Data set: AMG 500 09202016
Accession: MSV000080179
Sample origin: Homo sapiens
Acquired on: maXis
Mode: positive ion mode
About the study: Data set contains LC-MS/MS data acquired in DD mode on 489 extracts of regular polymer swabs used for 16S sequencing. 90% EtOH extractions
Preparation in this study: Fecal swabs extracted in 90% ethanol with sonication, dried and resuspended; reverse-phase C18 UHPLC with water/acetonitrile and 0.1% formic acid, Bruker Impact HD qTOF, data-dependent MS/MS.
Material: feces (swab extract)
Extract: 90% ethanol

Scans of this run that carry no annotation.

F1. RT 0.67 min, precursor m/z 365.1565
m/z  rel. int.
365.159  100
363.165  44
303.141  10
161.014  8
213.119  8
258.024  7
332.827  6
131.085  6
253.977  6
207.059  6
216.099  6
199.069  6
95.084  6
145.051  6
171.142  6
214.099  6
161.042  5
265.061  5
320.096  5
89.047  5
302.998  5
321.118  5
84.079  5
172.925  5
178.989  5
339.245  5
347.195  5
355.223  5

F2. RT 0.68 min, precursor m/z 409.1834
m/z  rel. int.
409.184  100
407.192  40
157.087  4
246.092  4
274.035  4
391.178  4
275.034  3
253.043  3
357.241  3
397.798  3
278.064  3
184.081  3
293.054  3
99.043  3
199.053  3
213.122  3
110.091  3
155.983  3
221.165  3
300.129  3
385.881  3
136.100  3
256.027  3
347.876  3
389.170  3
83.048  3
103.057  3
196.959  3

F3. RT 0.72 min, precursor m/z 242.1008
m/z  rel. int.
242.098  100
136.074  11
202.042  11
137.069  9
169.133  9
223.990  8
131.975  8
177.005  8
208.026  7
217.016  7
218.991  7
225.119  7
119.084  6
196.099  6
147.020  6
152.003  6
201.068  5
111.044  5

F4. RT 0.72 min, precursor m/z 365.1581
m/z  rel. int.
363.159  100
365.157  87
305.151  15
285.142  11
149.107  10
219.974  10
159.098  10
262.009  10
181.060  9
243.029  9
117.973  9
215.123  9
138.096  8
126.087  8
187.042  8
163.010  7
340.939  7
227.041  7
269.926  7
122.071  7
175.029  7
363.090  7
321.136  6
283.018  6
156.039  6
216.971  6
247.018  6
310.897  6

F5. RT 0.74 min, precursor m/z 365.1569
m/z  rel. int.
365.159  100
363.163  18
145.136  9
188.106  9
182.060  7
342.027  7
152.033  7
184.029  7
312.854  7
229.061  6
121.994  6
160.992  6
145.099  6
171.136  6
335.091  6
115.083  6
323.977  6
305.199  6
180.919  5
213.016  5
226.111  5
250.115  5
335.242  5
272.122  5
337.200  5
166.969  5
284.138  5
321.191  5

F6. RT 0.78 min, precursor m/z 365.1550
m/z  rel. int.
365.156  100
363.159  81
205.019  14
276.967  13
81.073  11
281.147  10
139.038  9
330.176  9
98.055  9
198.104  9
218.052  9
221.120  9
229.040  9
173.994  9
273.084  9
140.085  8
230.101  8
153.100  8
163.031  8
320.166  8
165.990  8
122.080  8
133.085  8
230.142  8
232.946  8
207.027  7
258.096  7
96.993  7

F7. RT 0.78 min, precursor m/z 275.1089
m/z  rel. int.
275.107  100
163.067  19
214.086  17
273.149  17
176.075  16
199.963  16
256.068  16
251.927  15
198.036  14
146.097  13
163.034  13
262.995  13
239.144  13
187.990  12
201.006  12
153.018  12
259.182  12
163.003  11
152.079  10
132.957  9
231.872  9
244.112  9
169.934  8
200.985  8
201.119  8
185.089  8

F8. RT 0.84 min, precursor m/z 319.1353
m/z  rel. int.
319.136  100
257.179  9
124.077  8
137.012  8
191.884  8
180.071  8
299.200  8
188.072  8
153.055  7
206.042  7
107.050  7
152.064  7
211.018  7
220.879  7
107.068  7
132.101  7
140.069  7
177.162  7
217.032  7
217.082  7
253.184  7
300.140  7
205.122  6
246.114  6
288.059  6
275.094  6
292.046  6
90.948  5

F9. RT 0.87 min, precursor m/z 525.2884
m/z  rel. int.
525.291  100
523.267  9
107.072  9
428.425  8
420.005  8
516.854  8
133.087  7
113.128  6
523.731  6
364.006  6
115.076  6
319.041  6
74.934  5
211.032  5
91.066  5
504.278  5
203.014  5
336.911  5
483.540  5
189.159  5
398.883  5
307.024  5
459.228  5
172.867  4
381.094  4
363.929  4
438.094  4
444.952  4

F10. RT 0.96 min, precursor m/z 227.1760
m/z  rel. int.
114.090  100
181.952  19
163.941  16
116.971  15
138.094  13
117.970  10
83.086  9
131.083  9
113.970  9
145.926  8
161.967  8
133.970  7
95.084  7
174.987  7
115.957  7
185.133  6
141.957  6
186.947  6
203.019  6
119.973  5
179.985  5
163.972  5

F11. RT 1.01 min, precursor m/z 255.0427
m/z  rel. int.
232.026  100
188.036  37
148.112  36
239.151  29
175.123  28
114.085  25
170.024  23
133.085  21
136.081  17
220.023  17
206.035  16
237.119  16
146.067  15
143.074  15
185.156  14
183.911  14
215.079  14
196.067  12
207.941  12
186.019  11
205.048  11
242.926  11
137.042  11
187.019  11
226.015  11
169.986  10
205.032  10
147.065  10

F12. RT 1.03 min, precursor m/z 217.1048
m/z  rel. int.
217.107  100
194.926  23
129.980  16
201.102  16
122.067  13
131.060  13
200.121  12
208.048  12
194.079  11
130.085  9
199.118  8

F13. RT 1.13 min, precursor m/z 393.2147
m/z  rel. int.
393.212  100
347.188  26
303.110  18
144.993  18
230.066  18
391.247  14
365.196  13
191.002  13
86.054  12
114.966  12
212.978  12
374.830  12
159.059  12
329.185  12
337.136  12
170.119  11
112.964  11
150.026  11
151.979  11
167.037  11
349.052  11
370.199  11
183.003  10
315.075  10
253.046  10
112.077  10
352.170  10
384.858  10

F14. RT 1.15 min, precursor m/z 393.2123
m/z  rel. int.
393.214  100
365.205  37
325.148  28
347.185  28
391.114  26
167.038  23
389.246  23
179.055  19
250.964  17
295.106  14
333.150  14
361.354  14
325.988  14
160.957  12
143.001  12
304.032  12
309.143  12
330.993  12
124.038  11
183.047  11
281.017  11
345.182  11
283.850  11
201.906  11
181.088  10
149.025  10
295.166  10
327.010  10

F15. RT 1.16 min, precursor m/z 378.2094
m/z  rel. int.
355.193  100
335.168  38
179.995  31
117.932  18
205.041  17
337.179  17
222.895  15
195.879  15
199.027  14
353.183  14
333.170  14
293.222  13
375.221  13
113.972  13
314.854  13
331.213  13
376.231  13
95.087  13
326.877  13
263.117  12
116.072  12
157.997  12
114.983  11
190.960  11
124.040  11
338.161  11
313.207  11
329.113  11

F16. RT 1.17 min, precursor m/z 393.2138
m/z  rel. int.
393.210  100
347.188  43
149.025  43
124.036  21
391.110  20
389.241  15
239.156  15
329.171  14
350.874  13
167.031  12
155.017  12
301.137  12
169.029  11
233.916  11
340.374  11
360.172  11
140.999  11
164.060  11
277.100  11
270.092  11
367.903  11
168.035  11
86.094  10
202.074  10
295.841  10
327.165  10
199.169  10
164.992  10

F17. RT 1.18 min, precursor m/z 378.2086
m/z  rel. int.
355.197  100
356.196  32
330.169  16
227.206  15
299.943  15
337.177  14
163.024  13
120.991  13
193.075  13
238.912  13
84.042  12
180.045  12
376.174  12
241.974  12
266.094  12
303.811  12
97.098  12
172.988  12
201.042  12
267.957  11
332.069  11
281.908  11
353.177  11
215.036  11
269.081  11
323.131  11
170.922  10
199.167  10

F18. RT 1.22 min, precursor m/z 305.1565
m/z  rel. int.
305.158  100
149.117  21
227.202  17
298.915  17
100.076  16
225.096  16
129.067  16
199.171  16
278.035  16
279.017  15
102.053  14
180.995  14
226.893  14
225.048  13
95.082  13
297.926  13
282.885  13
159.109  12
259.017  12
288.154  12
172.079  12
271.073  12
184.889  11
303.220  11
95.970  11
150.985  11
196.080  10
133.099  10

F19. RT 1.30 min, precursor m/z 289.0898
m/z  rel. int.
289.089  100
206.958  13
263.902  12
142.019  12
114.096  11
226.891  10
245.063  10
129.056  10
222.997  10
273.162  10
287.103  9
166.999  9
226.189  9
228.931  9
208.180  8
259.114  8
112.074  8
156.171  8
221.070  8
229.954  8
91.051  7
167.116  7
228.961  7
160.014  7
192.120  7
202.048  6
225.119  6
230.937  5

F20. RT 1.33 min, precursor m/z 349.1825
m/z  rel. int.
349.187  100
336.699  18
271.969  16
325.168  15
280.125  12
108.083  12
262.023  12
235.995  11
319.032  11
221.093  10
258.197  10
238.945  10
206.075  9
249.945  9
326.877  9
159.037  9
331.151  9
341.896  8
179.000  8
95.086  8
129.075  7
208.003  7
241.929  7
215.097  6
231.142  6
347.203  6
243.075  6
336.778  4

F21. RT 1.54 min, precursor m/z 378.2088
m/z  rel. int.
355.190  100
335.166  31
356.195  21
351.179  17
353.181  16
149.028  15
229.147  15
337.198  14
333.152  14
110.071  13
144.994  13
189.035  12
155.018  12
182.081  12
295.362  12
354.030  12
164.056  11
186.014  11
258.910  11
295.165  10
359.119  10
179.017  10
179.049  10
351.037  10
378.204  10
131.985  10
237.055  10
143.000  10

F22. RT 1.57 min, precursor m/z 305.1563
m/z  rel. int.
305.152  100
175.057  23
263.907  16
224.038  13
207.108  11
78.988  11
153.059  11
148.073  10
232.911  10
253.879  10
272.215  10
273.890  10
183.081  9
226.896  9
241.117  9
133.105  8
137.952  8
193.098  8
283.099  8
189.005  7
155.974  7
195.874  7
280.925  7
303.134  7
131.976  7
262.924  6
230.101  6
259.125  6

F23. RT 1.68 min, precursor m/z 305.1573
m/z  rel. int.
305.159  100
263.907  15
303.145  14
262.986  13
214.066  11
263.059  11
282.878  10
285.196  9
163.028  9
111.116  9
187.112  9
243.918  9
134.974  8
292.914  8
285.167  8
90.977  7
141.056  7
155.979  7
262.004  6
229.031  6
263.088  6
139.986  6
239.883  6
201.870  4
244.158  3

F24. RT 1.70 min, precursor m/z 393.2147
m/z  rel. int.
393.213  100
347.181  63
167.034  28
329.178  26
391.369  17
113.134  16
391.261  14
250.999  13
372.977  13
221.047  13
308.132  12
326.859  12
330.952  12
345.192  12
303.100  11
371.234  11
180.993  11
241.101  11
274.905  11
276.968  11
311.165  11
163.042  10
215.072  10
388.090  10
258.759  10
180.003  9
203.019  9
207.000  9

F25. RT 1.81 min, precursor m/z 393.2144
m/z  rel. int.
149.024  100
329.178  97
347.193  90
116.963  71
309.158  64
167.035  52
327.184  44
353.853  44
198.124  43
262.989  43
277.120  40
179.886  37
124.036  36
367.025  34
348.204  33
156.967  32
316.043  32
250.041  31
355.042  30
365.205  30
221.077  29
113.966  28
184.172  28
160.989  27
261.127  27
296.881  25
144.968  24
188.988  24

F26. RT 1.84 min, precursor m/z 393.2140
m/z  rel. int.
329.176  100
393.211  84
347.183  73
149.023  46
311.169  33
304.905  30
391.263  23
205.936  21
350.230  19
365.143  19
391.130  19
109.106  18
212.016  18
300.063  18
281.084  17
251.083  17
106.026  16
337.199  16
359.321  16
346.195  16
359.264  16
244.015  15
126.983  15
127.983  15
355.188  15
374.140  15
389.256  15
325.151  14

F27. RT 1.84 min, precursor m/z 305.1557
m/z  rel. int.
305.159  100
303.138  13
282.879  10
167.081  9
262.891  8
135.090  8
154.085  8
160.032  7
199.174  7
216.079  7
235.055  7
256.812  6
197.893  6
253.878  6
302.967  6
228.886  6
219.002  5
174.986  4
258.116  4
119.079  4
235.019  4
263.069  4
251.888  3

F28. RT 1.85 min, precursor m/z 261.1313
m/z  rel. int.
261.132  100
201.111  10
240.046  10
129.977  9
130.057  9
145.074  9
185.987  9
177.064  9
133.104  8
107.046  8
235.163  8
244.178  8
176.940  7
164.985  6
216.024  6
132.037  6
163.000  6
118.937  5
144.083  5
251.022  4

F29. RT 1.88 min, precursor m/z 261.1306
m/z  rel. int.
261.128  100
241.249  11
189.971  11
197.129  9
95.085  8
160.001  8
259.087  8
175.123  8
101.061  7
230.038  7
233.056  7
180.100  6
235.048  6
140.073  5
254.955  5
163.123  5
214.063  4
227.011  3
217.923  2

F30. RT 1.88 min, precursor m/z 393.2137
m/z  rel. int.
329.183  100
149.022  79
347.186  72
223.061  57
391.182  54
277.021  46
168.991  35
134.057  34
167.033  34
365.196  34
391.091  34
305.116  32
257.085  30
348.194  30
165.994  28
349.207  28
142.977  27
180.050  27
308.146  27
371.206  27
190.956  25
320.842  25
390.828  25
277.851  23
281.172  23
254.888  22
370.212  22
169.029  20
